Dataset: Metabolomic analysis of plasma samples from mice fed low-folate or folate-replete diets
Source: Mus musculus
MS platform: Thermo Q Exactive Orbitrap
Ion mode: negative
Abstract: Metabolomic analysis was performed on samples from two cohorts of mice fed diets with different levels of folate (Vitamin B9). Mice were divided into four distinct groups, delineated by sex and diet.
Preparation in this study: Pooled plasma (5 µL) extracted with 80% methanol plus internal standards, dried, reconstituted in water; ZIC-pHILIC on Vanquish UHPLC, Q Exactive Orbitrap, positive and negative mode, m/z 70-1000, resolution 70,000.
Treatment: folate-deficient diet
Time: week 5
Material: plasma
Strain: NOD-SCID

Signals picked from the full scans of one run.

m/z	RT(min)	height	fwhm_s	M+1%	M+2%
239.035	10.80	8.2e4	13	-	-
384.967	10.80	7.6e4	6	-	-
450.949	10.80	7.5e4	6	-	-
306.990	10.80	7.0e4	7	-	-
261.029	10.80	7.0e4	11	-	-
214.940	10.80	5.1e4	10	-	-
546.937	10.80	4.5e4	6	-	-
371.975	10.80	4.2e4	7	-	-
355.089	10.80	4.1e4	13	-	-
219.063	10.80	4.0e4	8	-	-
274.907	10.80	4.0e4	6	-	-
272.884	10.80	3.9e4	7	-	-
322.046	10.80	3.5e4	5	-	-
204.052	10.80	3.1e4	15	-	-
360.869	10.80	3.1e4	7	-	-
862.559	10.80	2.9e4	11	-	-
390.869	10.82	2.2e5	9	25	-
313.891	10.82	1.5e5	8	-	-
408.880	10.82	1.2e5	7	-	-
284.948	10.82	9.5e4	6	-	-
259.013	10.82	9.2e4	11	-	-
236.911	10.82	9.2e4	7	-	-
348.913	10.82	6.3e4	8	-	-
326.990	10.82	6.2e4	9	-	-
426.891	10.82	4.0e4	7	-	-
279.072	10.82	3.5e4	7	-	-
259.914	10.82	3.2e4	47	-	-
432.825	10.82	3.1e4	7	-	-
295.881	10.82	2.9e4	9	-	-
294.881	10.84	2.4e5	8	-	-
372.859	10.84	1.7e5	8	19	-
175.947	10.84	1.3e5	15	-	-
315.880	10.84	1.1e5	11	-	-
316.035	10.84	1.0e5	11	-	-
253.924	10.84	9.6e4	11	27	-
260.910	10.84	8.9e4	44	-	-
468.846	10.84	4.8e4	7	-	-
314.019	10.84	4.6e4	15	-	-
410.868	10.84	4.5e4	12	-	-
450.838	10.84	4.5e4	9	-	-
386.957	10.84	4.2e4	7	-	-
176.952	10.84	3.6e4	38	-	-
458.850	10.84	3.0e4	7	-	-
374.847	10.86	2.7e5	9	20	-
333.060	10.86	2.5e5	9	11	-
103.004	10.86	1.2e5	11	-	-
330.953	10.86	1.1e5	7	-	-
194.997	10.86	1.0e5	12	-	-
434.814	10.86	8.8e4	9	-	-
256.910	10.86	6.5e4	11	-	-
265.148	10.86	5.8e4	15	-	-
428.017	10.86	4.8e4	35	-	-
532.843	10.86	4.8e4	13	-	-
419.012	10.86	4.6e4	15	-	-
340.877	10.86	4.6e4	27	-	-
98.974	10.86	4.4e4	27	-	-
288.997	10.86	4.1e4	12	-	-
297.870	10.86	4.1e4	7	-	-
366.975	10.86	3.6e4	5	-	-
279.164	10.86	3.3e4	11	-	-
272.924	10.86	2.8e4	24	-	-
311.169	10.86	2.8e4	7	-	-
224.024	10.86	2.7e4	14	-	-
296.870	10.88	3.2e5	8	-	-
394.847	10.88	2.4e5	11	11	-
135.945	10.88	9.2e4	9	-	-
316.877	10.88	6.9e4	12	-	-
237.903	10.88	6.2e4	12	-	-
357.000	10.88	6.2e4	17	-	-
136.992	10.88	6.1e4	17	-	-
238.899	10.88	5.5e4	41	-	-
474.813	10.88	5.3e4	9	-	-
454.814	10.88	4.7e4	9	-	-
256.918	10.88	4.3e4	8	-	-
96.973	10.88	4.3e4	17	-	-
307.008	10.88	4.3e4	8	-	-
137.941	10.88	3.8e4	11	-	-
178.941	10.88	3.8e4	8	-	-
283.030	10.88	3.7e4	14	-	-
234.062	10.88	3.6e4	13	-	-
350.902	10.88	2.9e4	6	-	-
514.780	10.88	2.8e4	8	-	-
356.862	10.90	2.3e5	22	-	-
158.926	10.90	1.7e5	11	-	-
392.858	10.90	1.6e5	9	-	-
412.883	10.90	1.6e5	14	-	-
255.913	10.90	1.1e5	11	-	-
163.025	10.90	8.1e4	21	-	-
280.910	10.90	8.0e4	27	-	-
332.891	10.90	6.5e4	9	-	-
156.937	10.90	6.2e4	33	-	-
378.888	10.90	5.3e4	11	-	-
196.951	10.90	3.9e4	8	-	-
436.866	10.90	3.6e4	28	-	-
360.877	10.90	3.6e4	14	-	-
352.862	10.90	3.4e4	26	-	-
167.002	10.90	3.3e4	11	-	-
418.855	10.90	3.2e4	19	-	-
214.884	10.90	3.2e4	12	-	-
110.025	10.90	2.8e4	87	-	-
292.924	10.92	2.2e5	12	-	-
414.847	10.92	1.3e5	11	-	-
221.061	10.92	1.3e5	12	-	-
358.888	10.92	1.1e5	28	-	-
512.824	10.92	6.6e4	11	-	-
197.013	10.92	5.2e4	20	-	-
336.877	10.92	4.7e4	21	-	-
285.019	10.92	3.7e4	8	-	-
246.969	10.92	3.0e4	7	-	-
198.918	10.94	2.9e5	28	-	-
168.991	10.94	1.9e5	11	-	-
434.865	10.94	1.3e5	14	-	-
71.014	10.94	1.3e5	5	-	-
133.008	10.94	1.1e5	13	-	-
277.033	10.94	7.3e4	9	-	-
476.821	10.94	6.4e4	21	-	-
232.903	10.94	6.0e4	12	-	-
299.016	10.94	4.4e4	12	-	-
458.848	10.94	3.7e4	37	-	-
330.880	10.94	3.7e4	21	-	-
554.825	10.94	2.9e4	15	-	-
352.891	10.94	2.8e4	9	-	-
336.888	10.96	2.2e5	27	-	-
454.840	10.96	1.2e5	15	-	-
412.870	10.96	9.8e4	20	-	-
132.973	10.96	8.5e4	7	-	-
436.829	10.96	6.6e4	12	-	-
196.895	10.96	5.6e4	17	-	-
496.795	10.96	5.5e4	13	-	-
321.064	10.96	5.0e4	8	-	-
434.852	10.96	5.0e4	22	-	-
467.092	10.96	4.9e4	12	-	-
318.877	10.96	4.8e4	19	-	-
361.008	10.96	4.8e4	17	-	-
416.829	10.96	4.7e4	22	-	-
357.891	10.96	4.6e4	20	-	-
460.836	10.96	3.9e4	19	-	-
406.035	10.96	3.9e4	12	-	-
335.880	10.96	3.7e4	9	-	-
494.819	10.96	2.9e4	14	-	-
118.952	10.98	1.3e5	51	-	-
105.019	10.98	1.1e5	34	-	-
396.855	10.98	8.8e4	31	-	-
136.950	10.98	8.7e4	62	-	-
456.847	10.98	6.0e4	28	-	-
534.805	10.98	5.4e4	15	-	-
237.981	10.98	4.8e4	11	-	-
525.994	10.98	3.2e4	25	-	-
223.946	10.98	2.7e4	9	-	-
185.869	10.98	2.7e4	99	-	-
552.803	10.98	2.7e4	7	-	-
71.014	11.00	2.4e5	9	-	-
254.937	11.00	1.5e5	14	-	-
272.948	11.00	1.4e5	12	-	-
238.977	11.00	1.4e5	11	-	-
394.932	11.00	1.1e5	12	-	-
221.947	11.00	7.4e4	14	-	-
438.854	11.00	4.2e4	14	-	-
189.004	11.00	3.6e4	11	-	-
253.050	11.00	3.5e4	14	-	-
314.895	11.00	3.5e4	18	-	-
372.836	11.00	3.0e4	12	-	-
187.867	11.00	2.8e4	15	-	-
316.955	11.02	3.0e5	13	-	-
125.900	11.02	2.4e5	24	-	-
105.936	11.02	2.4e5	236	-	-
194.869	11.02	2.1e5	206	-	-
308.993	11.02	1.6e5	7	-	-
107.934	11.02	1.5e5	234	-	-
276.896	11.02	1.5e5	41	-	-
252.973	11.02	1.3e5	8	-	-
274.026	11.02	9.6e4	7	-	-
230.913	11.02	9.2e4	9	-	-
315.958	11.02	7.8e4	12	-	-
136.962	11.02	6.7e4	59	-	-
152.927	11.02	6.3e4	45	-	-
72.993	11.02	5.2e4	13	-	-
182.997	11.02	4.7e4	6	-	-
230.992	11.02	4.6e4	14	-	-
152.036	11.02	3.7e4	45	-	-
159.011	11.02	3.4e4	7	-	-
464.947	11.02	3.3e4	8	-	-
392.869	11.02	2.9e4	22	-	-
351.038	11.02	2.9e4	9	-	-
198.906	11.02	2.9e4	25	-	-
386.970	11.04	1.4e5	8	-	-
232.911	11.04	4.3e4	11	-	-
198.865	11.04	4.0e4	127	-	-
308.969	11.04	2.8e4	13	-	-
392.943	11.06	3.2e5	14	-	-
133.009	11.06	2.3e5	13	-	-
132.974	11.06	1.0e5	9	-	-
220.900	11.06	8.6e4	34	-	-
391.947	11.06	7.8e4	15	-	-
154.997	11.06	5.0e4	8	-	-
177.092	11.06	2.9e4	110	-	-
313.970	11.08	2.0e5	18	-	-
424.050	11.08	8.4e4	20	-	-
237.988	11.10	4.6e4	21	-	-
214.884	11.10	2.8e4	22	-	-
